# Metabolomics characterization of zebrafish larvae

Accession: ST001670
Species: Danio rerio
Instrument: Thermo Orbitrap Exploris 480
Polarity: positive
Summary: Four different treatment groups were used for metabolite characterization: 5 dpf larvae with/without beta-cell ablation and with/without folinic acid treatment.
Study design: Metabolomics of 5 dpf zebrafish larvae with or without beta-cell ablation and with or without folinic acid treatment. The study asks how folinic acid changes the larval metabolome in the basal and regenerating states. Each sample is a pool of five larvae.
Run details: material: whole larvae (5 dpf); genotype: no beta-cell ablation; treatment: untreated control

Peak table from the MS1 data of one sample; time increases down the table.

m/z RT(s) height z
702.471 170 7.2e4 -
237.911 170 7.1e4 -
275.095 170 6.7e4 -
522.237 171 4.7e5 1
253.165 171 3.2e5 -
358.140 171 2.3e5 -
610.350 171 1.7e5 -
314.218 171 1.7e5 -
258.170 171 1.6e5 -
548.160 171 1.4e5 -
361.106 171 1.3e5 -
676.452 171 1.1e5 -
443.170 171 9.0e4 -
103.956 171 7.6e4 -
160.133 172 3.6e5 -
223.154 172 1.9e5 -
269.070 172 1.6e5 -
433.167 172 6.9e5 -
434.174 172 6.6e5 1
377.157 172 4.8e5 -
474.357 172 4.3e5 1
524.335 172 2.6e5 -
267.180 172 2.6e5 -
179.078 172 2.5e5 -
550.351 172 2.4e5 -
622.407 172 2.0e5 -
840.569 172 1.9e5 -
489.368 172 1.7e5 -
636.423 172 1.7e5 -
310.131 172 1.5e5 -
328.233 172 1.4e5 -
301.213 172 1.4e5 -
620.392 172 1.3e5 -
79.029 172 1.3e5 -
851.563 172 1.1e5 -
186.112 172 1.0e5 -
548.335 172 9.5e4 -
376.223 172 8.4e4 -
372.311 173 6.6e5 -
636.315 173 6.4e5 1
184.073 173 6.1e5 -
580.361 173 6.0e5 1
433.306 173 5.5e5 1
508.340 173 5.3e5 1
556.340 173 5.2e5 1
240.232 173 5.1e5 -
556.302 173 4.7e5 -
370.295 173 4.6e5 1
762.528 173 4.5e5 1
546.355 173 4.4e5 1
603.293 173 4.4e5 1
358.295 173 4.2e5 -
278.089 173 3.7e5 -
448.344 173 3.7e5 -
385.274 173 3.6e5 1
256.090 173 3.4e5 -
422.327 173 3.3e5 -
457.364 173 3.2e5 -
308.070 173 3.1e5 -
533.326 173 2.8e5 -
483.379 173 2.6e5 -
508.221 173 2.6e5 -
335.189 173 2.6e5 -
399.358 173 2.5e5 -
413.337 173 2.5e5 -
142.087 173 2.5e5 -
492.308 173 2.5e5 -
502.294 173 2.5e5 -
528.272 173 2.5e5 -
386.327 173 2.4e5 -
606.377 173 2.4e5 -
638.331 173 2.2e5 -
666.434 173 2.2e5 -
506.324 173 2.1e5 -
420.311 173 2.0e5 -
480.279 173 2.0e5 -
680.386 173 1.8e5 -
583.324 173 1.8e5 -
594.378 173 1.8e5 -
662.329 173 1.8e5 -
562.286 173 1.7e5 -
438.298 173 1.7e5 -
243.059 173 1.7e5 -
366.264 173 1.7e5 -
412.342 173 1.5e5 -
573.303 173 1.5e5 -
597.303 173 1.3e5 -
313.274 173 1.3e5 -
481.364 173 1.2e5 -
232.191 173 1.1e5 -
558.319 173 1.1e5 -
273.181 173 1.1e5 -
477.248 173 1.1e5 -
100.076 173 1.1e5 -
418.296 173 1.1e5 -
588.365 173 8.6e4 -
361.035 173 8.0e4 -
650.405 173 7.9e4 -
414.322 173 7.5e4 -
538.315 173 6.8e4 -
